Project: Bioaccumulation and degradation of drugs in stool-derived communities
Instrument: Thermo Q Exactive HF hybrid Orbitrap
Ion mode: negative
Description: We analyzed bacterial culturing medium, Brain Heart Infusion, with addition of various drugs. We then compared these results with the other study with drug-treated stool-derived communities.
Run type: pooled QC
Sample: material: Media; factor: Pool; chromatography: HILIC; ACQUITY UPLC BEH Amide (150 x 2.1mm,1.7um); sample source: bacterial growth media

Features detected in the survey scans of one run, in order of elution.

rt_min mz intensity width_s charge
0.44 126.952 6.0e6 1 -
0.44 146.938 2.3e6 11 -
0.44 358.150 1.9e6 2 -
0.44 244.157 2.4e7 2 1
0.45 307.153 2.3e6 2 1
0.45 115.003 2.0e6 1 1
0.46 193.090 3.3e6 3 1
0.46 115.003 5.1e6 2 1
0.46 82.953 4.7e6 3 -
0.47 130.087 3.1e6 3 1
0.47 61.987 2.9e6 3 -
0.47 242.140 2.5e6 2 -
0.47 129.055 1.7e6 3 1
0.47 255.129 1.5e6 3 1
0.48 228.124 6.3e6 2 1
0.48 127.076 2.6e6 2 -
0.48 201.077 2.6e6 2 -
0.48 171.066 2.1e6 2 1
0.48 253.062 1.9e6 2 1
0.49 214.108 1.6e6 2 -
0.51 200.092 3.3e7 3 1
0.51 156.102 8.6e6 3 1
0.51 112.985 1.7e7 3 -
0.51 98.024 1.5e6 2 -
0.52 200.129 1.0e7 2 1
0.53 140.035 8.1e6 2 1
0.53 307.073 3.6e6 2 1
0.54 131.071 3.2e7 3 1
0.54 126.952 1.2e7 2 -
0.54 186.077 9.8e6 4 1
0.54 175.061 5.8e6 2 1
0.54 151.039 5.6e6 2 1
0.54 142.087 3.2e6 4 1
0.54 234.077 3.2e6 4 1
0.54 107.049 3.1e6 2 -
0.54 215.092 2.6e6 3 1
0.54 201.113 1.7e6 2 1
0.54 159.066 7.6e6 2 1
0.54 97.065 6.4e6 2 1
0.54 143.071 4.2e6 3 1
0.54 186.113 4.1e6 3 1
0.54 428.186 3.5e6 2 1
0.54 137.024 3.5e6 5 -
0.54 234.113 2.7e6 4 1
0.54 101.024 2.2e6 3 -
0.54 187.097 2.0e6 2 -
0.55 115.003 1.6e7 1 -
0.55 117.055 7.8e6 2 -
0.55 84.950 2.9e6 2 -
0.55 129.019 2.7e6 2 1
0.55 167.046 1.9e6 2 -
0.56 173.081 1.7e6 3 1
0.56 145.050 4.9e6 2 1
0.56 210.077 1.5e6 2 -
0.57 71.013 4.3e6 4 1
0.57 116.006 1.6e6 4 -
0.58 117.055 3.0e7 2 1
0.59 165.055 4.3e6 5 1
0.59 218.049 1.5e6 6 1
0.60 89.024 1.8e7 3 1
0.60 161.045 2.7e6 5 1
0.61 255.129 1.6e6 3 -
0.61 103.039 1.0e7 3 1
0.61 110.957 4.0e6 2 1
0.61 244.157 3.4e6 3 1
0.62 112.985 1.0e7 4 -
0.62 110.975 3.0e6 2 -
0.62 130.087 2.4e6 2 -
0.63 172.097 1.5e7 4 1
0.63 129.055 4.3e6 7 -
0.63 110.957 6.8e6 2 1
0.63 61.987 3.4e6 2 -
0.65 61.987 1.2e7 2 -
0.65 187.861 1.5e6 7 -
0.65 146.965 2.6e6 2 -
0.66 61.987 1.3e7 2 -
0.67 61.987 1.5e7 2 -
0.67 110.975 3.6e6 3 -
0.67 259.109 2.8e6 6 1
0.68 61.987 1.5e7 2 -
0.68 214.880 8.0e6 5 1
0.68 158.045 2.0e6 8 1
0.69 241.899 1.7e7 4 1
0.69 110.957 5.8e6 3 -
0.69 146.965 3.1e6 4 -
0.70 158.082 1.2e7 3 -
0.70 110.975 3.4e6 2 -
0.70 195.906 1.7e6 5 -
0.70 61.987 1.8e7 2 -
0.70 112.985 1.1e7 2 -
0.70 144.066 3.0e6 1 -
0.71 89.023 1.3e7 1 1
0.72 89.024 2.6e7 2 1
0.72 158.082 1.3e7 3 1
0.72 129.055 9.1e6 2 1
0.72 144.066 6.7e6 2 1
0.72 206.082 4.1e6 3 1
0.73 61.987 1.7e7 2 -
0.73 130.050 4.5e6 3 1
0.73 193.090 3.0e6 5 1
0.74 112.985 1.7e7 10 -
0.74 217.052 1.9e6 3 1
0.74 165.040 4.8e6 3 1
0.74 101.024 2.8e6 3 -
0.74 161.081 2.7e6 4 1
0.74 172.061 1.6e6 3 -
0.75 131.034 4.8e6 1 -
0.75 202.108 2.4e6 6 1
0.75 247.063 2.3e6 3 1
0.75 163.039 1.5e6 5 1
0.77 227.013 3.1e6 4 1
0.77 131.034 1.7e7 2 1
0.78 312.193 2.0e6 6 1
0.78 111.019 2.0e6 2 -
0.79 230.013 4.4e6 2 1
0.79 192.066 8.2e6 5 1
0.79 147.066 6.8e6 2 -
0.80 367.172 8.6e6 3 1
0.80 91.003 3.8e6 38 -
0.80 82.953 2.9e6 8 -
0.80 112.022 2.3e6 2 -
0.81 183.082 1.3e8 4 1
0.81 178.050 3.0e6 4 1
0.81 139.092 2.8e6 4 1
0.81 182.076 2.6e6 4 -
0.81 236.093 1.8e6 8 1
0.82 126.001 3.9e6 4 1
0.82 145.050 1.8e6 6 1
0.83 111.019 7.5e7 3 1
0.83 147.066 2.3e7 2 1
0.83 291.099 1.5e7 3 1
0.83 144.066 9.2e6 4 1
0.83 209.012 6.6e6 18 1
0.83 169.991 5.1e6 4 1
0.83 188.092 1.8e6 5 1
0.83 190.054 1.1e7 4 1
0.84 164.986 2.1e6 7 -
0.87 226.120 9.1e6 4 1
0.87 342.088 7.7e6 4 1
0.87 89.023 1.5e6 3 -
0.89 287.089 3.2e6 5 1
0.90 281.124 3.3e6 6 1
0.90 240.135 2.9e6 9 1
0.90 115.039 1.7e6 3 -
0.91 241.119 5.8e7 5 1
0.91 483.246 4.1e6 4 1
0.91 244.082 2.2e6 5 -
0.92 173.045 3.5e6 9 1
0.92 331.115 1.6e6 3 1
0.92 191.073 2.6e6 3 1
0.92 115.020 1.7e6 3 -
0.93 89.023 3.4e8 5 1
0.93 189.057 2.8e7 4 1
0.93 206.997 2.7e7 5 1
0.93 112.985 1.5e7 3 -
0.93 144.029 4.7e6 3 1
0.93 136.991 2.5e6 7 -
0.93 100.039 2.2e6 3 -
0.93 325.150 1.7e6 3 1
0.93 331.151 1.6e6 3 1
0.94 117.018 8.6e7 1 1
0.94 147.066 2.7e7 5 1
0.94 188.061 7.2e6 4 1
0.94 187.041 4.2e6 3 1
0.94 243.968 4.1e6 4 -
0.94 68.995 1.7e6 7 -
0.95 218.103 2.6e7 3 1
0.95 117.018 3.3e8 1 1
0.95 112.985 1.3e7 4 -
0.95 437.214 1.6e6 3 1
0.96 99.008 6.7e6 2 -
0.96 336.130 4.2e6 4 1
0.96 89.020 2.2e6 5 -
0.97 118.022 2.3e7 2 -
0.98 130.087 5.8e6 4 -
0.99 117.018 6.1e8 2 1
0.99 73.029 2.0e7 2 1
0.99 99.008 1.2e7 3 1
0.99 116.035 2.9e6 4 -
0.99 288.965 2.5e6 4 1
0.99 257.028 2.9e6 5 1
0.99 291.120 2.9e6 5 1
1.00 173.093 4.1e6 7 1
1.01 99.008 1.1e7 2 -
1.01 130.087 8.2e6 5 1
1.01 116.996 9.0e6 2 -
1.01 176.038 1.8e6 10 -
1.02 117.043 8.0e6 3 -
1.03 73.029 1.1e7 2 -
1.03 122.024 5.7e6 2 -
1.04 89.024 7.4e7 5 -
1.04 112.985 1.3e7 6 -
1.04 147.066 8.2e6 6 -
1.05 73.029 8.0e6 2 -
1.05 117.043 4.1e6 2 -
1.05 275.104 4.0e6 4 1
1.06 116.996 3.8e6 2 -
1.06 133.050 2.3e6 4 -
1.07 238.021 1.7e6 9 -
1.08 225.088 6.4e7 4 1
1.08 451.184 4.0e6 4 1
1.08 328.188 2.7e6 10 -
1.09 485.172 1.8e6 3 1
1.10 259.076 1.3e7 5 1
1.10 244.076 1.6e6 6 1
1.10 453.200 2.2e6 4 1
1.13 227.104 2.9e7 5 1
1.15 112.985 1.0e7 2 -
1.15 103.003 2.5e6 2 -
1.15 212.056 2.0e6 4 1
1.15 188.056 1.7e6 9 -
1.17 112.985 8.5e6 2 -
1.19 291.099 2.3e6 6 1
1.24 112.985 8.2e6 4 -
1.24 274.120 3.8e6 7 1
1.25 207.077 2.5e6 6 -
1.25 340.188 2.1e6 15 -
1.26 164.071 2.7e6 8 1
1.26 102.055 1.6e6 3 1
1.27 145.061 2.0e6 4 1
1.27 133.050 5.7e6 2 -
1.28 204.087 2.2e6 7 1
1.29 130.050 2.4e7 6 1
1.29 222.077 1.7e6 7 1
1.29 420.114 1.5e6 9 -
1.29 88.040 3.4e6 6 1
1.29 422.112 1.5e6 10 1
1.30 133.050 1.4e7 2 -
1.32 80.916 3.4e6 9 -
1.33 78.918 2.9e6 9 -
1.34 258.098 2.0e6 11 1
1.35 295.094 2.6e6 8 1
1.35 249.088 2.3e6 9 1
1.36 253.093 1.5e6 8 1
1.36 133.050 3.7e7 4 1
1.37 116.071 3.8e6 6 1
1.38 225.088 2.5e7 6 1
1.38 112.985 1.0e7 9 -
1.38 261.088 5.3e6 8 1
1.38 159.077 1.9e6 6 -
1.38 188.092 1.8e6 18 -
1.41 87.008 1.5e6 2 -
1.42 161.045 2.0e6 6 1
1.43 133.050 4.4e7 4 1
1.43 156.066 2.7e7 6 1
1.43 130.050 2.7e6 5 -
1.44 210.088 6.3e6 6 1
1.46 256.094 1.7e6 7 1
1.47 112.985 1.2e7 6 -
1.47 184.061 1.7e6 7 1
1.48 197.056 2.4e6 5 1
1.48 212.056 4.1e6 5 1
1.53 168.033 1.9e6 7 1
1.53 228.055 2.6e6 7 -
1.56 112.985 1.4e7 3 1
1.56 228.033 1.7e6 6 -
1.58 87.008 6.1e6 12 1
1.58 89.024 2.6e6 8 -
1.59 119.034 3.8e7 5 1
1.59 194.996 5.7e6 7 1
1.60 326.172 4.0e6 6 1
1.60 361.162 2.9e6 5 1
1.62 112.985 1.6e7 6 -
1.62 242.123 9.0e6 5 1
1.62 355.112 4.4e6 5 -
1.62 304.115 2.1e6 6 1
1.62 568.299 1.9e6 5 1
1.62 375.177 1.8e6 8 -
1.62 216.051 1.6e6 5 1
1.63 135.043 1.9e6 4 1
1.64 134.046 1.0e8 4 1
1.64 241.119 7.2e7 5 -
1.64 483.246 1.9e7 4 1
1.64 248.040 4.7e6 5 1
1.65 87.008 3.0e6 3 -
1.66 133.050 1.1e7 2 -
1.66 245.060 3.2e6 4 1
1.67 363.105 2.6e6 3 1
1.67 116.034 2.2e6 6 1
1.67 184.072 2.0e6 4 -
1.67 485.189 1.5e7 3 1
1.67 331.078 2.6e6 4 1
1.67 489.130 1.9e6 3 1
1.68 279.039 8.2e6 4 1
1.68 377.120 6.0e6 4 1
1.68 306.058 5.6e6 4 1
1.68 111.019 1.8e6 4 1
1.68 130.087 1.6e6 18 -
1.68 360.105 1.6e6 4 1
1.69 243.062 7.8e7 4 1
1.69 289.068 5.6e7 4 1
1.69 357.055 1.5e7 4 1
1.69 111.019 1.8e6 3 1
1.70 135.030 3.7e7 4 1
1.70 112.985 1.3e7 3 -
1.70 133.050 1.0e7 2 -
1.70 162.067 3.6e6 5 1
1.70 204.087 1.9e6 6 1
1.70 544.169 1.5e6 3 1
1.71 457.158 7.0e6 3 1
1.71 276.099 2.9e6 4 1
1.71 300.099 2.6e6 4 1
1.72 213.088 1.2e7 4 1
1.72 443.142 8.6e6 3 1
1.72 455.142 5.4e6 3 1
1.72 130.087 1.6e6 5 -
1.72 191.019 1.5e6 16 -
1.73 211.072 1.3e7 4 1
1.73 480.185 5.0e6 3 1
1.74 312.095 1.1e8 4 1
1.74 199.072 3.3e7 3 1
1.74 466.169 1.7e7 3 1
1.74 134.046 1.5e7 2 -
1.74 478.169 7.6e6 3 1
1.74 380.083 6.4e6 5 1
1.74 266.090 4.9e6 4 1
1.75 206.996 1.9e6 4 1
1.75 302.066 5.1e6 4 1
1.75 329.085 2.4e6 4 1
1.75 112.051 2.1e6 2 1
1.75 259.130 1.9e6 4 1
1.76 112.985 1.1e7 5 -
1.77 128.034 1.9e6 11 -
1.78 161.045 6.6e6 5 -
1.78 400.147 1.9e6 6 1
1.79 133.050 9.0e6 4 -
1.80 342.106 2.5e6 4 1
1.80 128.035 1.8e6 6 -
1.81 194.103 1.1e7 3 1
1.82 190.928 1.9e6 26 1
1.83 75.008 3.1e6 8 1
1.83 187.072 2.1e6 4 1
1.83 113.035 1.9e6 4 1
1.84 130.087 1.6e6 6 -
1.85 161.045 9.8e6 3 1
1.89 291.099 2.7e6 3 1
1.89 275.104 1.1e7 3 1
1.89 312.157 3.8e6 4 1
1.89 151.025 3.8e6 2 -
1.89 152.057 1.6e6 3 1
1.90 503.215 3.7e6 3 1
1.90 290.115 2.9e6 3 1
1.90 540.268 1.7e6 3 1
1.91 290.100 1.8e6 5 -
1.92 227.104 8.0e7 4 1
1.92 161.045 2.7e6 5 -
1.92 183.113 1.6e6 4 1
1.92 151.025 5.1e7 3 1
1.92 455.215 2.2e7 4 1
1.92 112.985 1.1e7 7 -
1.92 379.137 9.3e6 3 1
1.92 341.097 8.0e6 4 1
1.92 277.156 2.5e6 3 1
1.93 128.035 1.6e6 2 -
1.94 133.050 3.5e6 4 -
1.94 542.226 2.4e6 3 1
1.94 130.087 1.9e6 6 -
1.94 244.083 1.6e6 7 1
1.94 314.115 1.0e7 3 -
1.94 407.167 1.9e6 4 1
1.98 293.049 4.6e6 6 1
1.98 133.050 3.8e6 6 -
1.98 179.056 3.3e6 6 1
1.98 342.240 2.8e6 3 1
1.98 374.209 1.8e6 6 1
1.99 112.985 1.2e7 7 -
1.99 249.136 1.7e7 3 1
1.99 295.141 2.7e6 3 1
2.00 494.262 9.3e6 3 1
2.00 215.033 2.0e6 7 1
2.02 315.120 1.3e7 6 1
2.02 185.045 6.0e6 4 1
2.02 130.087 1.7e6 2 -
2.02 423.235 2.9e6 3 1
2.03 243.171 4.0e7 3 1
2.03 174.077 2.8e6 5 1
2.03 170.057 2.2e6 5 1
2.03 357.165 1.6e6 2 1
2.03 487.351 1.5e6 2 1
2.04 471.262 2.1e6 2 1
2.05 263.140 1.5e6 3 1
2.07 224.866 8.8e6 2 -
2.07 226.862 1.5e6 2 -
2.08 206.997 4.2e6 3 1
2.08 373.069 1.5e6 3 1
2.09 259.076 1.2e7 3 1
2.09 277.156 6.1e6 2 1
2.10 503.288 2.5e6 3 1
2.11 267.074 5.6e6 3 1
2.11 425.277 3.9e6 3 1
2.11 261.128 2.1e6 2 1
2.11 184.072 1.8e6 2 1
2.11 130.087 1.7e6 4 -
2.11 228.099 1.5e6 2 1
2.12 233.104 4.5e7 2 1
2.12 112.985 1.0e7 6 -
2.12 144.030 3.0e6 2 1
2.12 235.120 2.3e6 2 1
2.14 268.178 3.0e6 3 1
2.15 190.072 2.4e6 3 1
